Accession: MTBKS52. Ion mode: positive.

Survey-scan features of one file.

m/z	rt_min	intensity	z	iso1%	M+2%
117.939	18.00	2.5e1	-	-	-
185.926	18.00	1.4e1	-	-	-
230.891	18.01	1.5e1	-	-	-
288.899	18.01	1.4e1	-	-	-
436.745	18.01	5.1e0	-	-	-
152.960	18.01	4.1e0	-	-	-
146.977	18.02	1.8e1	-	-	-
136.465	18.02	1.7e1	-	-	-
449.822	18.02	1.2e1	-	-	-
335.802	18.03	6.1e0	-	-	-
173.869	18.03	5.1e0	-	-	-
318.804	18.04	3.9e1	-	-	-
295.878	18.04	1.4e1	-	-	-
127.970	18.04	1.3e1	-	-	-
421.806	18.04	9.7e0	-	-	-
160.969	18.04	8.1e0	-	-	-
276.899	18.05	3.0e1	-	-	-
180.996	18.05	1.6e1	-	-	-
411.785	18.05	6.1e0	-	-	-
263.871	18.05	3.5e1	-	-	-
126.967	18.05	2.1e1	-	-	-
480.731	18.06	3.1e1	1	50	-
138.997	18.06	1.8e1	-	-	-
238.370	18.06	1.4e1	-	-	-
208.420	18.07	9.1e0	-	-	-
599.686	18.07	8.1e0	-	-	-
241.891	18.08	3.0e1	-	-	-
176.975	18.08	1.0e1	-	-	-
149.952	18.10	1.8e1	-	-	-
140.962	18.10	1.6e1	-	-	-
481.731	18.10	1.1e1	-	-	-
103.963	18.10	1.0e1	-	-	-
157.998	18.11	1.0e1	-	-	-
153.005	18.11	9.1e0	-	-	-
105.964	18.11	6.1e0	-	-	-
361.807	18.13	1.8e1	-	-	-
115.972	18.15	3.3e1	-	-	-
131.976	18.15	1.7e1	-	-	-
217.869	18.15	9.1e0	-	-	-
254.901	18.15	7.1e0	-	-	-
276.907	18.16	2.7e1	-	-	-
100.510	18.16	2.0e1	-	-	-
480.724	18.16	1.5e1	-	-	-
187.965	18.16	9.1e0	-	-	-
136.469	18.16	9.1e0	-	-	-
262.869	18.16	1.9e1	-	-	-
235.882	18.16	7.1e0	-	-	-
140.967	18.17	2.2e1	-	-	-
318.796	18.18	2.1e1	-	-	-
441.753	18.18	3.0e0	-	-	-
259.892	18.19	3.5e1	-	-	-
234.954	18.19	9.1e0	-	-	-
225.907	18.20	7.1e0	-	-	-
111.024	18.21	2.8e1	-	-	-
275.893	18.21	1.6e1	-	-	-
291.853	18.21	1.1e1	-	-	-
289.895	18.21	1.1e1	-	-	-
398.765	18.21	7.1e0	-	-	-
153.965	18.21	6.6e0	-	-	-
196.001	18.21	4.1e0	-	-	-
156.971	18.21	1.9e1	-	-	-
112.020	18.21	1.0e1	-	-	-
118.948	18.24	6.1e0	-	-	-
135.951	18.24	5.1e0	-	-	-
552.720	18.24	3.0e0	-	-	-
490.738	18.26	3.0e0	-	-	-
131.937	18.27	1.1e1	-	-	-
102.096	18.27	3.0e0	-	-	-
276.898	18.27	1.7e1	-	-	-
146.979	18.27	5.1e0	-	-	-
239.899	18.27	3.0e0	-	-	-
376.831	18.28	3.0e0	-	-	-
129.964	18.29	6.1e0	-	-	-
299.919	18.29	3.0e0	-	-	-
115.967	18.31	1.8e1	-	-	-
256.915	18.31	9.1e0	-	-	-
113.897	18.32	4.1e0	-	-	-
141.001	18.34	8.1e0	-	-	-
185.990	18.34	4.1e0	-	-	-
112.023	18.35	1.0e1	-	-	-
318.786	18.36	1.0e1	-	-	-
100.932	18.36	7.1e0	-	-	-
100.013	18.36	3.0e0	-	-	-
265.872	18.37	6.1e0	-	-	-
129.945	18.37	3.0e0	-	-	-
476.748	18.38	3.0e0	-	-	-
145.937	18.38	3.6e1	-	-	-
287.898	18.39	2.2e1	-	-	-
275.876	18.39	1.2e1	-	-	-
125.967	18.39	8.3e0	-	-	-
193.924	18.41	1.1e1	-	-	-
111.978	18.42	1.9e1	-	-	-
112.962	18.42	1.4e1	-	-	-
118.948	18.43	2.0e1	-	-	-
312.873	18.43	3.0e0	-	-	-
105.946	18.43	3.0e0	-	-	-
149.953	18.43	7.1e0	-	-	-
230.900	18.43	5.1e0	-	-	-
155.006	18.44	1.3e1	-	-	-
287.896	18.45	1.4e1	-	-	-
110.954	18.45	3.0e0	-	-	-
111.974	18.46	1.6e1	-	-	-
241.891	18.46	1.5e1	-	-	-
102.095	18.46	8.8e0	-	-	-
137.971	18.47	9.6e0	-	-	-
116.949	18.47	5.1e0	-	-	-
156.970	18.48	1.3e1	-	-	-
108.963	18.48	6.1e0	-	-	-
105.960	18.48	4.1e0	-	-	-
512.811	18.49	9.1e0	-	-	-
159.974	18.51	2.8e1	-	-	-
158.003	18.51	1.1e1	-	-	-
184.985	18.51	8.3e0	-	-	-
409.812	18.54	3.0e0	-	-	-
107.959	18.55	1.0e1	-	-	-
102.016	18.55	6.1e0	-	-	-
187.963	18.55	5.1e0	-	-	-
263.870	18.57	1.6e1	-	-	-
141.002	18.57	7.1e0	-	-	-
406.800	18.57	3.0e0	-	-	-
116.950	18.58	4.1e0	-	-	-
410.780	18.58	4.1e0	-	-	-
143.643	18.58	3.0e0	-	-	-
142.966	18.59	3.4e1	-	-	-
287.903	18.59	1.1e1	-	-	-
245.874	18.59	4.1e0	-	-	-
103.971	18.59	3.0e0	-	-	-
257.882	18.59	3.0e0	-	-	-
126.972	18.61	6.5e0	-	-	-
183.982	18.62	3.0e0	-	-	-
111.976	18.64	1.0e1	-	-	-
140.957	18.65	9.3e0	-	-	-
101.054	18.65	3.0e0	-	-	-
143.962	18.66	3.5e1	-	-	-
101.968	18.66	8.1e0	-	-	-
108.967	18.68	5.1e0	-	-	-
111.031	18.69	5.1e0	-	-	-
155.973	18.69	4.1e0	-	-	-
117.939	18.70	3.3e1	-	-	-
139.023	18.70	7.1e0	-	-	-
154.975	18.72	1.1e1	-	-	-
363.803	18.72	9.5e0	-	-	-
102.022	18.72	6.1e0	-	-	-
136.959	18.72	4.1e0	-	-	-
263.872	18.73	1.4e1	-	-	-
186.962	18.75	3.4e1	-	-	-
149.956	18.75	9.1e0	-	-	-
141.877	18.75	3.0e0	-	-	-
130.971	18.76	3.7e1	-	-	-
163.949	18.76	1.1e1	-	-	-
140.997	18.79	5.0e0	-	-	-
163.944	18.80	1.1e1	-	-	-
256.890	18.81	4.1e0	-	-	-
142.968	18.81	3.1e1	-	-	-
281.068	18.81	3.1e0	-	-	-
130.968	18.82	3.6e1	-	-	-
131.934	18.82	5.1e0	-	-	-
128.955	18.83	3.6e1	-	-	-
186.964	18.83	3.3e1	-	-	-
135.948	18.84	3.0e1	-	-	-
111.974	18.84	1.0e1	-	-	-
129.952	18.84	5.1e0	-	-	-
100.933	18.85	1.1e1	-	-	-
143.963	18.87	3.3e1	-	-	-
107.956	18.87	1.3e1	-	-	-
179.072	18.88	3.0e0	-	-	-
100.935	18.89	1.3e1	-	-	-
139.969	18.90	2.3e1	-	-	-
102.094	18.90	5.1e0	-	-	-
414.737	18.90	3.0e0	-	-	-
116.957	18.91	5.1e0	-	-	-
118.948	18.92	3.5e1	-	-	-
246.868	18.92	2.1e1	-	-	-
159.967	18.92	1.2e1	-	-	-
139.965	18.93	2.7e1	-	-	-
140.998	18.96	6.1e0	-	-	-
118.946	18.97	4.0e1	-	-	-
149.025	18.97	3.5e0	-	-	-
159.972	18.98	1.6e1	-	-	-
310.856	18.98	4.1e0	-	-	-
112.957	19.01	5.1e0	-	-	-
106.995	19.02	5.1e0	-	-	-
246.876	19.03	1.1e1	-	-	-
142.963	19.03	2.1e1	-	-	-
414.759	19.03	3.7e0	-	-	-
117.939	19.04	3.2e1	-	-	-
297.092	19.05	8.1e0	-	-	-
195.923	19.08	6.9e0	-	-	-
140.962	19.08	4.1e0	-	-	-
139.030	19.09	5.1e0	-	-	-
102.949	19.09	3.0e0	-	-	-
100.932	19.10	9.5e0	-	-	-
235.877	19.10	5.1e0	-	-	-
111.968	19.13	5.9e0	-	-	-
102.949	19.14	3.0e0	-	-	-
128.956	19.14	3.7e1	-	-	-
281.046	19.16	4.1e0	-	-	-
186.959	19.17	2.4e1	-	-	-
139.969	19.18	1.7e1	-	-	-
157.036	19.18	3.0e0	-	-	-
115.942	19.20	3.0e0	-	-	-
118.947	19.20	3.2e1	-	-	-
100.935	19.21	9.1e0	-	-	-
128.033	19.21	4.1e0	-	-	-
107.951	19.22	1.4e1	-	-	-
114.972	19.22	1.3e1	-	-	-
303.892	19.22	3.0e0	-	-	-
159.968	19.23	1.2e1	-	-	-
156.977	19.23	6.1e0	-	-	-
144.968	19.24	8.1e0	-	-	-
297.101	19.25	5.1e0	-	-	-
143.967	19.25	2.9e1	-	-	-
142.969	19.25	1.6e1	-	-	-
258.896	19.25	1.0e1	-	-	-
111.033	19.25	5.1e0	-	-	-
102.092	19.28	3.0e0	-	-	-
135.954	19.31	2.6e1	-	-	-
338.850	19.31	4.1e0	-	-	-
135.949	19.31	2.5e1	-	-	-
139.034	19.32	3.0e0	-	-	-
107.955	19.33	1.3e1	-	-	-
182.967	19.33	8.1e0	-	-	-
140.996	19.35	7.0e0	-	-	-
163.943	19.36	1.6e1	-	-	-
146.944	19.36	1.6e1	-	-	-
139.970	19.37	1.8e1	-	-	-
143.958	19.39	1.7e1	-	-	-
115.940	19.39	4.1e0	-	-	-
151.950	19.39	3.0e0	-	-	-
145.936	19.40	3.8e1	-	-	-
117.942	19.41	2.6e1	-	-	-
107.951	19.42	1.3e1	-	-	-
453.789	19.42	7.8e0	-	-	-
410.784	19.42	4.1e0	-	-	-
102.090	19.43	4.2e0	-	-	-
114.974	19.46	1.1e1	-	-	-
